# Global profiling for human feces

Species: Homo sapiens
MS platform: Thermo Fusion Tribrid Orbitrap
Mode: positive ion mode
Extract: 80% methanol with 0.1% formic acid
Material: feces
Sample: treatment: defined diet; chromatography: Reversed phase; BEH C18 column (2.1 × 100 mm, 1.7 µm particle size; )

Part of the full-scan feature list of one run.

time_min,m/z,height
7.12,303.1703,1.1e5
7.12,434.7593,1.1e5
7.12,407.7539,1.1e5
7.12,289.1547,7.4e4
7.14,379.2488,8.1e5
7.14,444.2493,8.9e4
7.14,373.2131,8.9e4
7.16,509.8040,4.2e5
7.16,340.2090,2.0e5
7.16,348.7225,1.8e5
7.16,305.1496,1.7e5
7.16,520.7950,7.1e4
7.18,295.0965,9.0e5
7.18,348.1441,6.5e5
7.18,518.3173,4.9e5
7.18,313.1070,4.7e5
7.18,423.7370,3.7e5
7.18,337.1758,3.3e5
7.18,171.1017,2.3e5
7.18,286.2377,2.2e5
7.18,627.3394,1.9e5
7.18,609.3287,1.8e5
7.18,395.2904,1.3e5
7.18,472.2445,1.1e5
7.18,185.0360,9.8e4
7.18,272.1857,9.3e4
7.18,97.1014,9.1e4
7.18,314.1597,7.5e4
7.18,292.1180,7.4e4
7.20,397.2446,1.9e5
7.20,219.1128,1.4e5
7.20,277.1071,1.2e5
7.20,231.1016,1.2e5
7.20,284.0581,9.1e4
7.20,259.0965,7.6e4
7.22,390.7330,4.1e5
7.22,399.2463,2.6e5
7.22,382.2198,2.2e5
7.22,326.1598,1.6e5
7.22,213.1315,1.3e5
